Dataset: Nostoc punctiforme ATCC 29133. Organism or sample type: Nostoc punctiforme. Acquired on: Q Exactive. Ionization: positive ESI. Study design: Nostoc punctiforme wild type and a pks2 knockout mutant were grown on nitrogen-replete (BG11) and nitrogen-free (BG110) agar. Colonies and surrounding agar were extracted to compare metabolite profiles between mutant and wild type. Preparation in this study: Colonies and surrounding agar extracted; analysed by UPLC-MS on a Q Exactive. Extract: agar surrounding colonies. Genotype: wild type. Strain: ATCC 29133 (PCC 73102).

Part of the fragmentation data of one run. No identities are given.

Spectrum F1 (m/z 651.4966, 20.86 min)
mz,intensity
651.4975,49
398.2756,17
397.2729,86
375.1147,34
347.2911,4
328.1980,19
327.1949,100
277.2124,4
243.9410,4
226.9510,7

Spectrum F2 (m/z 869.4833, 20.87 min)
mz,intensity
869.4813,100
867.6035,3
708.4442,1
707.4299,1
670.4181,4
669.5226,1
669.4189,10
658.3445,5
657.3432,15
615.2578,6
593.2750,14
592.2637,8
533.2515,8
468.2064,1
467.2027,8
339.0369,1
159.9124,1
92.0397,2
89.9867,1

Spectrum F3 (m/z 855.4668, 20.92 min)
mz,intensity
855.4655,100
853.4512,6
787.4974,1
772.4977,5
771.4991,38
694.4228,1
684.3623,2
683.3578,7
612.2736,1
577.2222,1
576.2302,5
575.2293,12
546.1801,9
493.2736,1
468.2095,3
467.2042,9
379.9141,1
243.9406,2
226.9511,6
217.1031,6
107.9668,1
92.0463,2

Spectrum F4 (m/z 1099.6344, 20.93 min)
mz,intensity
1099.6337,100
1097.6276,2
938.5830,1
937.5897,2
846.4101,2
845.4080,4
821.4019,1
820.3944,4
819.3954,11
776.5349,1
775.5252,1
509.1461,1

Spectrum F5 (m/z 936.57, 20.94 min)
mz,intensity
936.5674,38
776.5364,2
775.5270,20
684.3687,2
683.3575,40
681.3429,8
659.3530,11
658.3380,13
657.3419,100
495.2926,3
489.5473,2
338.2782,2
337.2728,3
313.2654,2
312.2589,3
311.2558,4
257.9588,2
92.0397,4

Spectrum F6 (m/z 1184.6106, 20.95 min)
mz,intensity
1116.6550,4
1115.6549,10
1114.6525,15
1101.6394,6
1100.6371,62
1099.6338,100
963.5944,2
961.5826,2
938.5767,2
937.5813,4
819.3923,5
467.2028,4

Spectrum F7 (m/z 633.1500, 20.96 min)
mz,intensity
633.1470,100
358.0661,1
357.0667,2
356.0685,1
355.0673,1
226.9498,1

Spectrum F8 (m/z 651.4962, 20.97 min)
mz,intensity
651.4984,48
398.2758,21
397.2729,85
375.1144,54
347.2903,6
328.1982,17
327.1948,100
277.2125,5
243.9409,8
226.9504,18
158.9633,4
107.9670,4
59.0497,3

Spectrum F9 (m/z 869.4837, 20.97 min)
mz,intensity
869.4816,100
867.5990,2
670.4219,4
669.4172,11
658.3422,6
657.3404,14
616.2621,2
615.2602,6
593.2719,15
592.2651,7
560.1980,1
542.1562,1
533.2521,9
467.3055,1
467.2052,6
227.9126,1
226.9514,1
181.9294,1
109.1002,1
107.9673,1
92.0462,2

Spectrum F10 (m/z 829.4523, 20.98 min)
mz,intensity
829.4513,100
779.4854,1
755.9047,1
745.4587,1
658.3442,2
657.3412,11
636.0956,1
575.2289,6
506.3944,2
505.3873,5
468.2027,2
467.2052,10
417.4921,2
403.2421,2
319.2271,2
313.2719,2
311.2563,6
226.9502,1
217.1035,1
195.0024,1
166.0966,5
165.1132,2

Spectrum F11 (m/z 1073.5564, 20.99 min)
mz,intensity
939.5866,6
938.5845,58
937.5810,100
936.5657,5
935.5643,5
683.3547,3
658.3469,2
657.3423,8
467.2004,2

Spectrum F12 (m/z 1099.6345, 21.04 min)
mz,intensity
1099.6337,100
1097.6185,1
962.5825,1
938.5869,1
937.5752,1
846.4073,2
845.4092,4
821.4125,1
820.3962,4
819.3939,11
775.5332,1
92.0389,1

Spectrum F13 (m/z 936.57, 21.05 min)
mz,intensity
936.5587,26
775.5258,14
683.3575,37
681.3445,10
659.3593,11
658.3480,10
657.3425,100
347.0935,3
338.2757,2
311.2562,2

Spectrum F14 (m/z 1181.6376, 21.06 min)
mz,intensity
1115.6580,6
1114.6530,68
1113.6494,100
1112.6476,4
1111.6379,4
1097.6243,5
962.5852,2
961.5829,11
938.5833,2
937.5784,3
859.4247,3
835.4250,4
833.4059,6
597.1952,3
467.2027,6

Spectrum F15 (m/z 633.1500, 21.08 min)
mz,intensity
633.1470,100
631.4464,1
357.0689,1
339.1179,1
337.2730,1
311.2560,2
243.9400,1
226.9506,12
158.9632,2
90.9768,2

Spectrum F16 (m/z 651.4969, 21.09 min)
mz,intensity
651.4991,43
649.4567,3
583.4529,4
398.2764,21
397.2729,80
379.9153,2
375.1144,68
368.2237,3
362.9268,3
347.2928,4
328.1984,19
327.1948,98
311.9286,3
277.2114,5
243.9404,43
227.9545,4
226.9505,100
175.9538,6
158.9634,19
107.9668,13
92.0388,3
90.9766,8

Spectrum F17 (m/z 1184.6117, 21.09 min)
mz,intensity
1116.6542,6
1115.6548,17
1114.6534,27
1101.6392,6
1100.6372,63
1099.6345,100
963.5931,4
962.5836,4
961.5832,4
937.5857,3
820.4002,2
819.3932,5
467.2021,3

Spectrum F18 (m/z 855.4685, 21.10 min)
mz,intensity
855.4655,100
853.4507,5
771.5007,14
684.3660,2
683.3583,7
575.2300,16
546.1829,20
527.3083,2
471.2432,1
467.2043,14
447.9005,3
397.0257,1
385.4082,2
379.9144,8
362.9256,14
311.9279,6
294.9386,5
243.9403,26
226.9504,56
217.1037,7
158.9635,6
107.9670,2

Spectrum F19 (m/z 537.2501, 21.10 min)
mz,intensity
537.2500,100
535.3595,2
495.3004,2
469.2038,7
468.2060,15
467.2028,30
457.3489,2
455.2543,2
451.2439,2
403.2410,2
385.1754,2
355.0781,5
343.1303,2
299.0602,3
239.1467,2
226.9510,3
184.0728,1
158.9635,2
133.0855,2
107.9667,2
90.9768,2
89.0598,3

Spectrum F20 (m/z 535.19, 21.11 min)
mz,intensity
533.3345,2
495.3016,2
469.2046,3
468.2061,26
467.2028,100
355.0777,14
311.0881,3
300.8831,4
299.0602,3
243.9406,6
239.1474,2
226.9505,8
158.9634,6
133.0848,3
107.9668,6
90.9768,3
89.0599,3
73.0288,3

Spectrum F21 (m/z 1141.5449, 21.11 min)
mz,intensity
1139.6666,14
1074.6162,2
1073.6130,4
960.5685,2
959.5715,4
939.5873,5
938.5850,60
937.5814,100
936.5697,3
935.5559,4
859.4246,3
723.3481,6
697.3360,4
684.3635,2
683.3580,6
658.3469,3
657.3432,10
467.2023,3
461.1228,4
443.1104,4
421.1307,4

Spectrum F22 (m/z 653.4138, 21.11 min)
mz,intensity
651.4977,9
399.2748,4
398.2759,8
397.2729,20
390.8528,2
376.1179,17
375.1143,100
329.1962,2
328.1982,8
327.1948,26
277.2122,2
243.9405,23
227.9542,2
226.9505,60
175.9534,2
158.9635,13
107.9668,7
90.9766,6

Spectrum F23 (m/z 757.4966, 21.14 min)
mz,intensity
585.4818,3
564.5045,5
563.5015,11
468.2062,3
467.2030,11
196.0058,3
195.0022,100
176.9917,3

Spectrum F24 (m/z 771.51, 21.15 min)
mz,intensity
771.4993,30
599.4973,4
578.5197,3
577.5169,9
519.2903,4
495.2902,7
493.2750,6
467.2027,13
430.9130,2
362.9247,18
294.9377,5
243.9405,9
227.9537,5
226.9505,100
196.0063,3
195.0022,93
158.9634,9
107.9667,3
90.9765,5

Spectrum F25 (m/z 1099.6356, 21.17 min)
mz,intensity
1099.6338,100
1097.6171,1
964.6029,1
963.5995,2
962.5844,2
961.5781,1
938.5908,1
937.5798,2
846.4066,2
845.4094,4
821.4112,1
820.3959,4
819.3931,12
775.5285,1

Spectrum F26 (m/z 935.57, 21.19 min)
mz,intensity
935.5653,100
775.5298,6
773.5100,3
683.3583,16
681.3411,7
659.3574,5
658.3465,6
657.3425,52
655.3307,3
575.4949,2
574.4873,4
573.4866,2
495.2911,2
467.2029,3
347.0941,2
338.2764,5
337.2721,5
313.2694,2
312.2597,6
311.2562,9
226.9500,4
90.9769,2

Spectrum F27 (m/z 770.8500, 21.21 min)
mz,intensity
577.5154,3
430.9125,3
362.9245,18
294.9374,6
243.9405,4
227.9539,4
226.9504,100
195.0021,28
158.9633,8
90.9765,5

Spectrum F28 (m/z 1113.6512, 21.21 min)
mz,intensity
1113.6488,100
1111.6299,2
962.5874,1
961.5826,4
860.4312,1
859.4257,4
858.4105,1
857.4145,2
836.4326,1
835.4220,4
834.4134,3
833.4098,10
775.5225,1
468.2076,1
467.2031,3
431.9155,1
430.9126,2
362.9240,2
243.9419,1
226.9501,4
158.9631,2
90.9768,2

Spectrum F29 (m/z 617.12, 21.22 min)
mz,intensity
617.1161,100
390.8526,2
344.1337,2
343.1291,5
328.9171,3
311.9275,2
277.9213,2
260.9302,13
259.9142,3
244.9443,3
243.9405,86
226.9505,53
192.9440,2
175.9535,16
158.9635,31
133.0855,2
123.9405,3
107.9667,34
90.9768,15
89.0597,2
81.0699,2

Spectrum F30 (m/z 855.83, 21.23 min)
mz,intensity
447.9017,10
430.9117,6
379.9148,16
362.9246,24
311.9274,12
294.9372,6
243.9406,32
227.9536,4
226.9504,100
158.9633,7
90.9765,6

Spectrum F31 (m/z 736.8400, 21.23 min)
mz,intensity
563.5026,3
562.4778,2
396.9036,3
379.9143,6
362.9252,4
328.9179,5
311.9276,7
260.9310,3
244.9430,2
243.9406,77
242.9239,3
227.9541,4
226.9505,100
175.9538,5
158.9634,16
107.9668,8
90.9768,9

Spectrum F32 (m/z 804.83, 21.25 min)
mz,intensity
464.8939,2
447.9011,4
430.9159,2
396.9055,5
379.9145,10
362.9250,10
328.9181,4
311.9277,9
294.9367,3
259.9135,2
243.9406,64
242.9243,3
227.9538,4
226.9505,100
198.9736,15
175.9534,3
158.9633,15
107.9666,5
90.9767,13

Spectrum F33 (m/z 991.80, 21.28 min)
mz,intensity
515.8909,3
498.8984,2
467.2037,2
448.9061,3
447.9022,31
446.8834,3
430.9114,23
379.9145,24
378.8983,4
363.9267,3
362.9244,45
311.9274,14
310.9110,2
294.9374,9
243.9408,20
242.9242,10
227.9536,3
226.9504,100
158.9633,13
90.9766,12

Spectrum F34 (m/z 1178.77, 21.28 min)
mz,intensity
634.8745,3
566.8859,11
498.8990,24
431.9142,6
430.9116,100
363.9277,4
362.9244,72
294.9373,9
226.9503,51
158.9631,6
90.9766,5

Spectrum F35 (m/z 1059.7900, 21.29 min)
mz,intensity
992.5021,3
991.5049,3
937.5740,4
515.8864,10
498.8990,6
448.9012,5
447.9020,55
446.8857,12
430.9116,49
379.9146,32
378.8988,12
363.9284,4
362.9244,64
311.9269,14
310.9105,4
294.9375,10
243.9409,22
242.9242,18
226.9504,100
158.9634,16
90.9767,14

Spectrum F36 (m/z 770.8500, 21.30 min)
mz,intensity
430.9112,3
362.9245,19
294.9376,6
227.9538,4
226.9505,100
195.0021,15
158.9633,7
90.9765,4

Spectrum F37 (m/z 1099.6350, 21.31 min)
mz,intensity
1099.6339,100
1097.6135,2
964.5974,1
963.5924,2
962.5869,3
961.5822,2
938.5886,1
937.5791,2
846.4147,2
845.4099,4
821.4115,1
820.3980,4
819.3950,12
775.5296,1
420.8857,1
226.9501,1
90.9773,1

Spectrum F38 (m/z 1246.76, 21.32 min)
mz,intensity
1111.6250,6
938.5826,3
937.5786,7
634.8715,3
566.8856,17
498.8982,23
467.2040,5
431.9150,7
430.9118,100
363.9274,2
362.9248,61
294.9379,8
226.9504,37
158.9635,3
92.0464,4
90.9771,6

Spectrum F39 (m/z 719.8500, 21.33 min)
mz,intensity
577.5199,3
558.8007,2
540.7882,3
490.8115,3
397.2730,3
379.9140,3
378.9003,3
362.9246,7
311.9297,4
294.9371,2
244.9224,5
243.9411,31
242.9243,49
227.9540,4
226.9505,100
174.9375,5
158.9634,11
107.9666,3
106.9504,4
90.9766,6
85.0761,2

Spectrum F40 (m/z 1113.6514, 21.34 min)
mz,intensity
1113.6489,100
1111.6337,2
961.5781,1
860.4278,2
859.4227,4
858.4122,1
857.4119,1
836.4261,1
835.4250,3
834.4162,4
833.4090,10
776.5322,1
775.5271,1
467.2052,1
430.9124,1
226.9509,1

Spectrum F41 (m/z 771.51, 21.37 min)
mz,intensity
771.4998,10
599.5005,4
578.5199,4
577.5163,10
495.2905,2
493.2767,2
362.9247,8
294.9375,2
226.9505,42
196.0060,3
195.0022,100
158.9635,3

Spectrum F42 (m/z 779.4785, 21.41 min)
mz,intensity
779.4762,57
777.5595,4
605.5410,3
591.5314,42
590.5200,9
589.5158,19
501.2576,4
216.9843,5
206.0183,5
198.9735,100
109.1011,5
95.0857,5
83.0859,4
81.0701,4

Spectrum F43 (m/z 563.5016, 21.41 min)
mz,intensity
563.4992,98
498.7924,35
311.2571,29
251.2361,22
191.1790,24
163.1472,33
149.1315,34
137.1319,31
135.1162,27
123.1166,32
121.1010,31
109.1012,58
97.1013,46
95.0857,100
89.0598,25
85.1015,34
83.0859,55
81.0702,52
71.0860,41
69.0704,40
67.0546,24
57.0705,44

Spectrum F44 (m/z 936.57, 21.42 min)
mz,intensity
936.5714,34
775.5236,13
761.3514,2
684.3663,2
683.3564,41
681.3439,8
659.3575,11
658.3459,8
657.3416,100
597.5596,2
495.2931,3
338.2779,4
337.2711,3
311.2574,3

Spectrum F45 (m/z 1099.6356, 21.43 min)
mz,intensity
1099.6339,100
1097.6113,1
963.5938,1
962.5856,1
961.5840,1
938.5877,1
937.5867,2
846.4081,2
845.4106,4
821.4082,1
820.3968,4
819.3939,12
775.5298,1

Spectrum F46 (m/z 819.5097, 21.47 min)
mz,intensity
819.5095,59
537.2511,3
515.2744,4
463.2158,5
327.2259,2
216.9845,7
199.9771,2
198.9735,100
184.0723,2

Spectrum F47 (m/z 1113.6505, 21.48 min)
mz,intensity
1113.6493,100
1111.6296,2
961.5812,1
860.4287,1
859.4265,4
858.4105,1
857.4067,1
836.4300,1
835.4249,4
834.4164,4
833.4105,10
775.5331,1

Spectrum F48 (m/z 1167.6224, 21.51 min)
mz,intensity
1101.6422,7
1100.6364,62
1099.6340,100
885.3976,2
859.3813,4
845.4090,5
820.3944,4
819.3925,10
623.1728,4
605.1635,4
583.1831,4

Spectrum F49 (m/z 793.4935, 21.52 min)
mz,intensity
793.4932,60
791.5099,3
639.8978,2
605.5399,9
604.5353,43
603.5314,75
498.5725,2
339.2897,4
337.2727,2
321.2785,3
265.2506,10
244.1951,2
216.9836,3
198.9734,100
135.1161,3
123.1168,3
109.1011,5
97.1012,4
95.0856,11
83.0858,4
81.0702,3
69.0702,3

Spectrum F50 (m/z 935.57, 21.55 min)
mz,intensity
935.5651,100
869.5050,2
815.8498,2
775.5269,6
683.3552,16
681.3442,9
658.3491,6
657.4460,3
657.3424,49
575.4923,6
574.4886,13
573.4874,3
365.1039,2
339.2788,2
338.2756,10
337.2719,15
314.2751,2
313.2693,7
312.2595,22
311.2567,22
109.1008,2
81.0702,3

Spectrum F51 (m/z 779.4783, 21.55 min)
mz,intensity
779.4774,65
591.5330,49
590.5212,12
589.5157,21
523.2438,3
509.8681,2
501.2587,3
465.3228,2
337.2746,3
216.9841,10
206.0179,4
198.9736,100
109.1012,2
97.1015,2
95.0860,6
92.0472,4
83.0855,2
81.0703,4

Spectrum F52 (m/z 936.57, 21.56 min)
mz,intensity
936.5699,37
879.7401,3
775.5289,15
683.3590,39
681.3431,3
659.3572,15
658.3483,9
657.3418,100
481.9534,3
338.2736,3
217.8275,3
186.9702,2
92.0397,9
90.8822,2
80.0272,3

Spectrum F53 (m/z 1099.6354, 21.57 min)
mz,intensity
1099.6343,100
1097.6442,1
938.5915,1
937.5767,2
846.4146,1
845.4111,4
820.3996,4
819.3943,11
775.5313,1

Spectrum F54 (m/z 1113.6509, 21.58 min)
mz,intensity
1113.6499,100
1111.6416,2
860.4226,1
859.4255,4
858.4111,1
836.4343,1
835.4259,3
834.4167,3
833.4092,11
775.5363,1
86.0969,1

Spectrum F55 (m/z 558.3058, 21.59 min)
mz,intensity
558.3001,3
478.2789,4
477.7784,14
477.2774,23
432.1939,13
431.6928,36
431.1913,73
430.1821,4
419.6904,5
419.1870,18
418.6853,44
418.1834,100
358.6654,4
358.1628,11
357.6701,3
350.6669,5
350.1649,13
337.6581,8
337.1571,20
300.0767,8
263.0590,9
220.9337,6

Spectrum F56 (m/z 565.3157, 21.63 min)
mz,intensity
565.3168,4
496.8214,6
439.7029,3
439.2023,12
438.7007,33
438.1989,70
437.6936,11
437.1916,25
437.1026,3
427.2007,5
426.6999,15
426.1976,41
425.6930,47
425.1914,100
395.1815,3
366.1764,3
365.1703,7
344.1656,5
307.0850,9
270.0666,16
250.9368,3
232.9269,4

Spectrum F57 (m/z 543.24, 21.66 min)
mz,intensity
497.2079,26
479.1982,22
463.3356,16
460.8341,15
451.8292,26
434.8478,15
416.8392,32
388.8429,34
385.0820,36
380.8946,20
367.0715,16
362.8837,26
323.0818,15
275.1151,29
273.9536,14
272.9577,18
255.9427,20
250.9377,61
232.9270,100
214.9167,17
130.0861,22
86.0967,16

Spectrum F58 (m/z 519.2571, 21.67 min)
mz,intensity
496.7507,47
496.2492,74
440.8241,20
439.8356,20
438.3375,23
427.8306,25
426.8309,36
421.8324,20
415.2229,20
404.9683,38
403.8237,18
378.1432,37
377.1349,18
369.1383,27
365.1360,60
356.1305,60
299.0606,27
284.1099,19
273.9526,22
255.9424,23
250.9372,87
232.9269,100

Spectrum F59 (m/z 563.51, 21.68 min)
mz,intensity
438.1992,74
437.1906,28
426.1989,30
425.6938,5
425.1913,100
395.1815,6
366.1812,5
365.1704,16
357.1739,6
345.1730,3
344.1647,8
335.1608,4
316.1527,4
311.2563,4
307.0850,15
273.9532,4
270.0667,18
261.0610,4
255.9429,5
250.9378,15
232.9271,23
214.9164,3

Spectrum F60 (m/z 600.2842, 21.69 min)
mz,intensity
578.7808,9
578.2796,29
577.7783,63
577.2766,100
513.8028,7
459.1698,7
450.6667,9
450.1641,19
446.6638,5
446.1628,11
437.6584,8
437.1572,20
405.1492,8
392.1412,10
362.8841,5
319.0496,5
274.0352,7
273.9535,5
255.9430,8
250.9373,23
232.9271,37
214.9163,5

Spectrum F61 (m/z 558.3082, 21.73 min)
mz,intensity
492.8422,20
477.7779,11
477.2766,23
474.8314,30
432.1937,10
431.6928,38
431.1912,75
419.1877,18
418.6851,45
418.1835,100
403.9111,8
385.9004,17
380.8951,47
362.8843,66
358.1634,11
350.1650,15
344.8734,17
337.1575,21
263.0585,10
255.9428,8
250.9375,28
232.9271,38

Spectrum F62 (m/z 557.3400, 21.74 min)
mz,intensity
492.8426,10
477.2763,13
474.8314,14
431.6931,28
431.1910,76
418.6852,37
418.1833,99
403.9105,12
385.9001,27
380.8947,63
362.8842,100
358.1631,22
350.1651,22
344.8732,26
337.1576,32
300.0770,19
273.9532,12
263.0588,11
255.9429,19
250.9374,54
232.9270,79
214.9158,13

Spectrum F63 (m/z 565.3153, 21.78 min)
mz,intensity
519.8335,5
496.8186,25
478.8079,7
475.8208,5
468.8239,9
450.8125,5
439.2023,10
438.7004,32
438.1985,70
437.6926,9
437.1915,22
426.6994,15
426.1971,41
425.6927,40
425.1912,100
365.1708,7
344.1646,5
307.0847,7
270.0668,15
255.9433,7
250.9375,19
232.9270,28
